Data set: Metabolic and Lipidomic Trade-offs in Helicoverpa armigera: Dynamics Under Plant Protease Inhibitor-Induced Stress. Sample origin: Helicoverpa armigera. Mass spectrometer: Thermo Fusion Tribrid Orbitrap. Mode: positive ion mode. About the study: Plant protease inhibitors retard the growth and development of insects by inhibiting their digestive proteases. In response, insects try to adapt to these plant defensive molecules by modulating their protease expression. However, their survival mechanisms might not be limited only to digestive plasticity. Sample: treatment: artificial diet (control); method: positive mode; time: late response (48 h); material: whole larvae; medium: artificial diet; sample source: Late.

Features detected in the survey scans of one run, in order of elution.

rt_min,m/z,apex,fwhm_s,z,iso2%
12.86,648.5909,3.1e5,7,-,-
12.86,573.4866,1.3e5,14,-,-
12.86,895.5793,1.1e5,14,-,-
12.89,295.2634,6.7e5,20,1,-
12.89,682.6356,5.9e5,15,1,-
12.89,1188.0361,3.6e5,11,-,-
12.89,721.5960,3.1e5,17,1,-
12.89,660.5912,3.0e5,15,1,-
12.89,447.1172,2.0e5,60,-,-
12.89,355.4131,1.1e5,20,-,-
12.92,593.5989,1.0e6,13,1,-
12.92,620.5990,7.2e5,13,1,-
12.92,716.6413,6.8e5,13,-,-
12.92,902.7462,5.7e5,22,1,-
12.92,772.6415,4.1e5,16,-,-
12.92,852.7305,3.6e5,13,-,-
12.92,608.5991,3.4e5,11,1,-
12.92,263.2371,3.4e5,20,-,-
12.92,653.5921,3.3e5,18,-,-
12.92,890.7459,2.3e5,15,-,-
12.92,857.6851,2.3e5,13,-,-
12.92,466.4987,2.2e5,11,-,-
12.92,768.6308,1.9e5,11,-,-
12.92,854.7434,1.3e5,20,-,-
12.92,895.7009,1.3e5,9,-,-
12.92,718.6478,1.2e5,9,-,-
12.92,538.5394,7.9e4,11,-,-
12.95,928.7615,9.6e5,17,1,-
12.95,687.5160,8.7e5,15,1,-
12.95,341.3053,7.3e5,13,1,-
12.95,597.5462,4.9e5,11,1,-
12.95,602.5880,4.6e5,11,1,-
12.95,635.5021,4.3e5,15,1,-
12.95,884.6780,2.8e5,7,1,-
12.95,755.5032,2.1e5,24,-,-
12.95,642.5688,1.7e5,20,-,-
12.95,802.5704,8.7e4,19,-,-
12.98,605.5513,7.7e5,13,1,-
12.98,758.2237,6.3e5,9,1,49
12.98,883.7020,5.1e5,26,1,-
12.98,623.5621,5.0e5,11,-,-
12.98,508.5459,2.9e5,11,-,-
12.98,713.5319,2.8e5,20,-,-
12.98,933.7178,2.3e5,36,-,-
12.98,813.6475,1.4e5,11,-,-
12.98,692.5841,1.1e5,9,-,-
12.98,922.7725,1.1e5,24,-,-
12.98,754.6568,1.1e5,9,-,-
12.98,780.6747,8.3e4,13,-,-
13.02,338.3419,6.5e5,156,-,-
13.02,784.6839,6.0e5,11,1,27
13.02,782.6055,2.7e5,13,1,-
13.02,876.8042,2.6e5,13,-,-
13.02,717.6452,2.5e5,13,-,-
13.02,698.2559,2.4e5,11,1,27
13.02,718.5985,1.8e5,11,-,-
13.02,706.5994,1.6e5,19,-,-
13.02,391.2846,1.4e5,78,-,-
13.02,512.5044,1.3e5,16,-,-
13.02,707.6002,1.2e5,22,-,-
13.05,661.5184,2.8e5,15,1,-
13.05,832.7040,2.7e5,32,1,-
13.05,668.5840,2.7e5,11,1,-
13.05,692.6200,2.1e5,19,-,-
13.05,692.6559,1.8e5,9,-,-
13.05,806.6052,1.2e5,13,-,-
13.05,925.6904,9.9e4,15,-,-
13.08,596.5624,7.8e5,19,1,-
13.08,694.5994,6.9e5,11,1,-
13.08,726.6408,2.6e5,17,1,-
13.08,866.7464,2.2e5,13,-,-
13.08,553.5199,2.0e5,11,-,-
13.08,714.5355,1.4e5,11,-,-
13.08,877.7308,1.2e5,15,-,-
13.11,671.5597,8.0e5,13,1,-
13.11,610.6143,6.8e5,11,1,-
13.11,662.6068,5.6e5,15,-,-
13.11,624.5966,4.6e5,15,-,-
13.11,783.6377,4.3e5,23,1,-
13.11,628.3753,3.9e5,17,1,-
13.11,825.6469,3.1e5,15,-,-
13.11,720.6153,2.7e5,15,1,-
13.11,684.6508,2.5e5,9,-,-
13.11,907.7021,1.8e5,28,-,-
13.11,871.7013,1.8e5,9,1,-
13.11,904.6021,1.7e5,35,-,-
13.11,570.5464,1.6e5,11,-,-
13.11,608.5712,1.6e5,7,-,-
13.11,601.5174,1.6e5,19,-,-
13.11,957.7892,1.5e5,21,-,-
13.11,664.6260,1.4e5,9,-,-
13.11,699.5548,1.0e5,9,-,-
13.11,874.7186,8.9e4,11,-,-
13.11,901.7361,7.5e4,7,-,-
13.11,781.5577,7.5e4,13,-,-
13.11,798.6015,6.8e4,17,-,-
13.14,892.7619,5.2e5,15,1,-
13.14,661.5389,5.1e5,15,1,-
13.14,897.7169,3.9e5,13,1,-
13.14,925.7483,1.2e5,7,-,-
13.14,297.2426,1.1e5,84,-,-
13.17,923.7325,1.6e5,24,-,-
13.17,644.5969,1.4e5,21,-,-
13.20,884.7352,4.6e5,21,1,-
13.20,725.6084,4.1e5,11,1,-
13.20,915.7069,3.3e5,13,1,-
13.20,406.3296,2.2e5,47,-,-
13.20,918.7777,2.0e5,21,1,-
13.20,889.6908,1.1e5,17,-,-
13.20,863.6750,1.1e5,13,-,-
13.23,672.5932,9.6e5,11,1,-
13.23,910.7503,8.1e5,19,-,-
13.23,786.6379,6.4e5,28,1,-
13.23,828.6488,5.9e5,29,1,-
13.23,463.1463,5.5e5,147,-,-
13.23,776.6175,5.0e5,30,1,-
13.23,654.6037,5.0e5,11,1,-
13.23,744.5934,4.8e5,11,1,-
13.23,824.6149,4.5e5,11,1,-
13.23,858.7196,3.6e5,24,1,-
13.23,333.3002,3.0e5,53,-,-
13.23,339.3453,2.8e5,47,-,-
13.23,658.5898,2.7e5,17,-,-
13.23,659.5593,2.4e5,11,-,-
13.23,652.6240,2.4e5,11,-,-
13.23,738.6611,2.3e5,13,-,-
13.23,680.6190,2.2e5,15,-,-
13.23,826.6505,2.0e5,17,-,-
13.23,677.5485,2.0e5,8,-,-
13.23,794.6885,1.8e5,11,-,-
13.23,489.8166,1.8e5,25,-,-
13.23,632.5974,1.8e5,24,-,-
13.23,687.5538,1.7e5,11,-,-
13.23,465.1436,1.6e5,21,-,-
13.23,604.6036,1.6e5,9,-,-
13.23,779.7977,1.4e5,11,-,-
13.23,685.4368,1.4e5,21,-,-
13.23,498.9016,1.3e5,42,-,-
13.23,768.6732,1.2e5,9,-,-
13.23,540.4477,7.9e4,53,-,-
13.26,648.4302,5.8e5,11,-,-
13.26,703.5636,5.1e5,8,1,-
13.26,311.1853,2.0e5,10,-,-
13.26,365.1056,1.9e5,13,-,-
13.26,665.4614,1.8e5,34,-,-
13.26,930.7245,1.7e5,10,-,-
13.26,900.7337,1.6e5,32,-,-
13.26,875.7906,1.3e5,21,-,-
13.26,445.2886,9.9e4,65,-,-
13.26,423.2752,9.8e4,17,-,-
13.26,445.3680,8.4e4,26,-,-
13.30,927.7061,5.7e5,15,1,26
13.30,650.6455,1.6e5,15,-,-
13.30,646.6135,1.4e5,17,-,-
13.30,667.6430,1.4e5,24,-,-
13.30,795.6357,1.2e5,19,-,-
13.30,707.4921,1.1e5,27,-,-
13.33,846.7196,2.7e5,15,1,-
13.33,647.4100,2.0e5,7,-,-
13.33,724.6254,1.9e5,15,-,-
13.33,682.4882,1.2e5,56,-,-
13.33,226.9516,9.7e4,36,-,-
13.33,428.3851,8.4e4,13,-,-
13.36,808.7042,6.2e5,13,1,-
13.36,872.7347,5.7e5,15,1,-
13.36,959.8034,4.7e5,15,1,-
13.36,953.7225,2.1e5,21,1,-
13.36,853.7292,2.0e5,11,-,-
13.36,666.6398,2.0e5,23,-,-
13.36,819.6270,1.8e5,11,-,-
13.36,877.6910,1.3e5,21,1,-
13.36,669.6589,9.7e4,9,-,-
13.36,1006.6582,9.5e4,7,-,-
13.36,512.5044,6.5e4,17,-,-
13.39,832.2417,6.8e5,9,1,50
13.39,783.5352,2.9e5,13,1,-
13.39,772.2751,2.7e5,9,1,-
13.39,1032.6736,2.6e5,11,1,-
13.39,625.5775,2.5e5,11,1,-
13.39,827.6624,2.0e5,15,1,-
13.39,1037.6290,1.8e5,9,1,-
13.39,877.8059,1.5e5,21,-,-
13.39,705.5178,1.3e5,13,-,-
13.39,919.5092,1.3e5,13,-,-
13.39,636.6306,1.2e5,11,-,-
13.39,896.7917,1.1e5,11,-,-
13.39,956.7409,7.4e4,25,-,-
13.39,468.3900,7.3e4,7,-,-
13.42,715.5470,8.9e5,13,1,-
13.42,673.5751,4.8e5,9,1,-
13.42,708.6148,4.2e5,17,1,-
13.42,902.7458,4.2e5,15,-,-
13.42,663.5330,2.5e5,13,1,-
13.42,701.5709,2.0e5,9,-,-
13.42,670.5991,1.5e5,13,1,-
13.42,1058.6892,1.5e5,11,1,-
13.42,877.7332,1.1e5,13,-,-
13.42,566.8895,1.1e5,38,-,-
13.42,820.7033,9.9e4,34,-,-
13.42,924.7359,9.7e4,15,-,-
